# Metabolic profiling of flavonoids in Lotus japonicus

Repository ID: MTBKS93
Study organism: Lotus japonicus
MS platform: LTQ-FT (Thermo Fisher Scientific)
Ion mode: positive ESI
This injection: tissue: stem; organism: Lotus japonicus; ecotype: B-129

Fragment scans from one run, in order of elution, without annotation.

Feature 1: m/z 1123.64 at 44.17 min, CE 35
1065.65 100
1066.62 64
1067.63 22
1105.65 22
1106.66 15
1107.70 8
994.58 7
1037.58 5
995.67 5
1095.67 5

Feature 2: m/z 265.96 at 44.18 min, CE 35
249.08 100

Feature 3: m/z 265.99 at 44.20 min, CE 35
249.02 100

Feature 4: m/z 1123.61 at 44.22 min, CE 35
1065.60 100
1066.60 60
1105.66 22
1067.72 17
1106.63 14
994.59 6
995.60 5
1037.65 4

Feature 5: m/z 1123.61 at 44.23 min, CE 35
1065.56 100
1066.60 58
1105.64 24
1067.67 20
1106.66 15
994.59 9

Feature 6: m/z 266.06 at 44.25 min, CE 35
249.04 100

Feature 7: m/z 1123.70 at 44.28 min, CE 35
1065.59 100
1066.63 69
1105.63 24
1067.74 22
1106.62 16
994.54 7
1107.70 5
1037.61 4
995.55 4

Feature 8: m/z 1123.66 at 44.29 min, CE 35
1065.64 100
1066.63 56
1067.74 21
1105.70 20
1106.64 13
994.61 6
1107.73 5
995.58 4

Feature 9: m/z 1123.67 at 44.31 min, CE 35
1065.66 100
1066.65 55
1105.65 23
1067.61 16
1106.63 15
994.60 7
1107.72 5
995.61 4
1037.63 4

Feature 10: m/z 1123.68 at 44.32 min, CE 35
1065.64 100
1066.66 61
1105.67 25
1067.65 22
1106.68 14
994.58 7
1107.69 5
995.58 5

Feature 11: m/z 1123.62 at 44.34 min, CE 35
1065.64 100
1066.62 50
1105.60 22
1067.63 19
1106.65 14
1107.64 7
994.56 6

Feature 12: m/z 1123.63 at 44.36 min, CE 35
1065.64 100
1066.62 59
1105.58 26
1067.71 18
1106.62 14
994.57 8
1107.67 6
995.60 5
1037.74 5

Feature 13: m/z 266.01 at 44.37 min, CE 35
249.07 100

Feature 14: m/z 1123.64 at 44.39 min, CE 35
1065.62 100
1066.59 60
1105.70 24
1067.62 18
1106.67 16
994.56 8
1107.58 5

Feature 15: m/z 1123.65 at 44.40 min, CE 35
1065.62 100
1066.65 63
1105.65 25
1067.73 20
1106.67 13
994.61 7
1107.71 6
995.55 5

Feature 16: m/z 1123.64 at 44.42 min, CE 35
1065.55 100
1066.63 62
1105.62 26
1067.68 21
1106.70 17
994.55 6
1107.79 6
995.49 4

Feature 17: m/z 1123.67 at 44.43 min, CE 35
1065.63 100
1066.65 57
1105.68 20
1067.68 17
1106.71 16
994.59 7
1107.78 5

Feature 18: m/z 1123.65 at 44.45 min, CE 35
1065.60 100
1066.62 66
1105.64 23
1067.72 19
1106.66 16
994.57 8
1107.74 6

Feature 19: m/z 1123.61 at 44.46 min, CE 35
1065.64 100
1066.62 58
1105.65 23
1067.71 16
1106.67 16
994.57 7
1107.74 5

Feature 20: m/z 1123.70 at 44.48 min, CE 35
1065.62 100
1066.65 58
1105.62 24
1067.66 21
1106.68 16
994.56 7
1107.75 5
995.60 4

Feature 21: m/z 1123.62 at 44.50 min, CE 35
1065.65 100
1066.64 59
1105.65 20
1067.60 17
1106.67 14
994.59 6
1107.81 5

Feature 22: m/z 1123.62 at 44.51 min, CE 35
1065.61 100
1066.62 64
1105.61 21
1067.61 18
1106.67 17
994.59 8
1107.69 5

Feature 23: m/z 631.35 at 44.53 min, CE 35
477.08 100
550.00 81
557.95 68
467.99 26
386.96 16
615.02 14
468.89 13
396.00 10
558.68 8
461.87 8
380.05 7
308.84 7
299.09 5
290.33 5
381.11 5
596.94 4

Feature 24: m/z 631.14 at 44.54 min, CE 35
477.06 100
557.96 54
550.00 52
467.98 21
469.06 16
387.06 16
615.14 9
461.97 9
299.08 7
290.25 7
395.96 6
597.16 5
309.00 4
380.01 4

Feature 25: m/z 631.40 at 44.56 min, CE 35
477.10 100
550.09 68
558.10 60
468.09 23
469.05 12
387.01 11
615.05 9
395.97 8
462.06 7
299.10 6
309.00 5
597.08 5
290.14 4
380.03 4

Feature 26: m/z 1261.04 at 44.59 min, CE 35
1114.98 100
953.13 78
790.94 55
615.11 46
755.27 45
772.95 36
597.25 36
453.30 21
435.36 16
579.18 13
777.03 12
1098.48 8
1099.23 7
760.91 7
952.41 7
611.20 7
596.63 6
471.30 5

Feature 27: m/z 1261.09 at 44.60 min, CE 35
1115.01 100
952.93 86
790.98 49
755.18 46
615.00 38
597.03 38
773.09 35
453.32 18
435.31 11
777.00 11
579.18 11
1099.03 10
761.13 9
471.26 8
611.18 6
937.12 5
567.15 5
772.34 4

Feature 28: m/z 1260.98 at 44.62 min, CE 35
1115.13 100
952.97 99
790.95 63
615.08 54
755.21 54
597.04 48
773.17 45
453.17 30
1099.01 20
435.40 17
777.03 14
1114.50 14
761.11 13
611.27 11
579.10 11
471.03 10
772.46 8
567.15 5

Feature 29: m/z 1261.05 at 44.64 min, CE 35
1115.11 100
953.19 77
791.04 59
755.15 52
597.01 44
615.18 43
773.12 42
453.19 20
952.56 19
1098.85 19
435.27 14
579.05 12
760.91 12
611.34 10
776.94 10
471.04 8
790.34 7
937.03 5

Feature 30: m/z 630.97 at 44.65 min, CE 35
476.95 100
549.95 64
557.94 49
467.90 31
386.97 21
468.98 19
615.24 12
299.09 9
395.83 9
461.95 8
290.14 7
597.07 5
307.88 5
309.10 4
380.06 4

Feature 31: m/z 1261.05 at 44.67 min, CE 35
1114.98 100
953.00 98
615.12 55
755.32 53
790.77 51
773.15 41
597.24 41
791.38 26
453.29 23
1099.17 17
435.36 15
761.16 15
611.23 15
579.03 12
471.44 9
777.18 9
754.61 9
937.03 8

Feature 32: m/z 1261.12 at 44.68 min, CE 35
1115.00 100
952.93 89
790.97 66
755.10 47
615.00 46
772.96 41
597.08 40
435.38 20
453.21 18
579.13 14
1099.03 13
761.00 13
611.34 9
471.16 8
776.64 7
775.47 7
777.40 7
1098.42 6

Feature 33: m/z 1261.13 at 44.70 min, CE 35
1115.01 100
953.09 85
790.97 73
755.10 59
773.07 52
615.20 49
597.05 44
1099.03 21
453.25 21
435.42 18
579.12 14
760.92 12
952.40 12
777.13 12
611.24 10
471.17 9
937.09 6
614.38 6

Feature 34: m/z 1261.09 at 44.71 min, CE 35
1115.12 100
953.01 88
790.92 67
615.07 52
597.17 48
755.14 46
773.00 44
453.25 24
435.33 17
1098.82 16
776.83 15
760.92 13
470.96 12
772.30 10
952.37 8
579.33 7
937.05 7
775.57 7

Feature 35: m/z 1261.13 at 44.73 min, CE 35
1115.06 100
952.98 87
791.20 58
755.13 57
773.01 55
615.05 48
597.20 46
453.24 23
1099.17 14
435.30 14
775.37 12
790.57 12
471.21 11
776.71 11
579.10 11
936.94 8
760.91 8
611.19 8

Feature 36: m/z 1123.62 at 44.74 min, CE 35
1065.59 100
1066.62 66
1105.62 21
1067.68 20
1106.65 17
994.50 8
995.55 5
1107.75 4

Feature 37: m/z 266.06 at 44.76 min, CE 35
249.08 100

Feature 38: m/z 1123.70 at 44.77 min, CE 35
1065.55 100
1066.57 60
1105.63 23
1067.62 21
1106.61 16
994.52 8
995.64 5
1107.72 5

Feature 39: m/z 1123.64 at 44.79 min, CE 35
1065.62 100
1066.59 65
1105.65 24
1067.64 18
1106.67 16
994.57 7
1107.67 5
995.58 4

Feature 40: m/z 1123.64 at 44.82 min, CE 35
1065.60 100
1066.65 63
1105.62 25
1067.73 20
1106.65 17
994.49 8
995.60 5
1107.78 5

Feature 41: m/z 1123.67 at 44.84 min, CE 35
1065.58 100
1066.59 68
1105.64 23
1067.68 21
1106.67 18
994.53 7
1095.55 5
1107.66 5
995.59 5

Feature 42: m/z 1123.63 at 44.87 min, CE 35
1065.59 100
1066.62 65
1105.62 28
1067.64 22
1106.69 18
994.66 6
1095.66 4

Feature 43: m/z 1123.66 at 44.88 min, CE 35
1065.59 100
1066.59 64
1105.61 22
1067.69 21
1106.59 16
994.59 8
1107.68 6
995.60 4

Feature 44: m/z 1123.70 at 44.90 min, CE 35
1065.62 100
1066.63 54
1105.64 23
1067.74 18
1106.61 13
1107.64 7
994.58 6

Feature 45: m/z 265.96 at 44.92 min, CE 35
249.09 100

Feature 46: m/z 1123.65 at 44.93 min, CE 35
1065.57 100
1066.61 65
1105.61 21
1067.71 19
1106.61 15
994.62 7
1107.68 6
995.56 4

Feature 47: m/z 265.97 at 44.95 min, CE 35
249.02 100

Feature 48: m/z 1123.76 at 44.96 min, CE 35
1065.64 100
1066.68 58
1105.65 24
1067.70 18
1106.67 15
994.58 8
1107.73 7
995.60 4

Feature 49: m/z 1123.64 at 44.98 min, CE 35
1065.65 100
1066.65 64
1105.63 26
1067.71 18
1106.71 16
994.55 8
1107.82 6

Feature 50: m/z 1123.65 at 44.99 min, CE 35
1065.64 100
1066.65 52
1105.65 21
1067.70 19
1106.65 13
994.55 8
1107.75 5
995.56 4

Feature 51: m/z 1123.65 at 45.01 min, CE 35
1065.66 100
1066.60 61
1105.65 23
1067.67 21
1106.67 15
994.58 7
1107.78 5
1038.77 5

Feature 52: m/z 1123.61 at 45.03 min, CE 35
1065.59 100
1066.63 62
1105.64 22
1067.74 19
1106.66 14
994.49 6
1107.77 6
1095.60 4

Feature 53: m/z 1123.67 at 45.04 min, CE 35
1065.60 100
1066.60 61
1105.62 25
1067.66 21
1106.67 15
994.55 7
995.56 5
1107.78 4
1095.67 4
1037.64 4

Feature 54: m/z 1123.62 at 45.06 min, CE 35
1065.65 100
1066.62 58
1105.71 25
1067.71 17
1106.72 14
994.56 7
1107.79 5
995.58 4

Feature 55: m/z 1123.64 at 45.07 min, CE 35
1065.62 100
1066.63 63
1105.68 23
1067.72 19
1106.67 15
994.54 8
1107.71 5
1037.69 4

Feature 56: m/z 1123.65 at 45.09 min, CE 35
1065.63 100
1066.63 58
1105.67 22
1067.63 21
1106.67 16
994.56 8
1107.68 5
1037.67 4

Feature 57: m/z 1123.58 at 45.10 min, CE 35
1065.63 100
1066.63 59
1105.70 23
1067.78 16
1106.67 15
994.54 6
995.59 5
1107.70 5

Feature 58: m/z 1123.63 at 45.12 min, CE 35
1065.62 100
1066.65 57
1105.65 23
1067.65 21
1106.66 17
994.69 6
1107.65 6

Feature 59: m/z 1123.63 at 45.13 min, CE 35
1065.62 100
1066.62 61
1105.68 26
1067.68 19
1106.66 15
994.68 7
1107.66 6
995.59 4

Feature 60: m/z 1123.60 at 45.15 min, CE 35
1065.58 100
1066.61 65
1105.62 24
1067.66 21
1106.67 16
994.56 6
1107.70 6
995.57 5

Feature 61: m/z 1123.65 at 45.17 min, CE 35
1065.62 100
1066.62 60
1105.65 23
1067.60 19
1106.64 14
994.58 6
1107.70 5
995.61 5

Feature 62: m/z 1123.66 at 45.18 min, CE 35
1065.62 100
1066.62 51
1105.66 20
1067.62 18
1106.64 15
994.56 7
1107.66 4

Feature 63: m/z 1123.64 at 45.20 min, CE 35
1065.59 100
1066.61 63
1105.63 21
1067.72 20
1106.66 14
994.59 6
1107.65 4
995.58 4

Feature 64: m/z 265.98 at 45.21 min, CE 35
249.06 100

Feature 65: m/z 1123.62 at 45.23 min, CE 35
1065.62 100
1066.63 54
1105.66 23
1067.60 18
1106.63 14
1107.71 7
994.62 7
1037.55 4
1095.59 4
995.59 4

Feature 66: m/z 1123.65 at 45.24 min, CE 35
1065.57 100
1066.60 64
1105.63 21
1067.62 20
1106.68 14
994.63 7
1107.60 5
995.62 4

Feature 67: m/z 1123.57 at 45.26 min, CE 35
1065.64 100
1066.65 64
1105.67 25
1106.65 16
1067.69 15
994.60 8
1095.56 5
1037.66 4
995.53 4

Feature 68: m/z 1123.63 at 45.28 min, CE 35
1065.64 100
1066.62 60
1105.64 21
1067.63 19
1106.70 14
994.58 6
1107.66 5

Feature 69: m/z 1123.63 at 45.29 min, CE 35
1065.63 100
1066.65 65
1105.62 26
1067.74 21
1106.66 14
994.59 9
1095.64 6
1107.76 5
995.55 5

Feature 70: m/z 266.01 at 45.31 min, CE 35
249.00 100

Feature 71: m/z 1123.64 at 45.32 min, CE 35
1065.67 100
1066.63 56
1105.65 22
1067.66 19
1106.65 14
994.57 7
995.56 5
1107.67 5

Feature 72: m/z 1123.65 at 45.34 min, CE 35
1065.67 100
1066.62 58
1105.68 21
1067.70 18
1106.66 15
994.57 8
1107.67 5
995.67 5
1037.65 4

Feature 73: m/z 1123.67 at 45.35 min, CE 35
1065.64 100
1066.66 60
1105.66 24
1067.62 20
1106.72 16
994.62 8
1107.74 6
995.69 4

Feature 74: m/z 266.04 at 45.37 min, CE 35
249.03 100
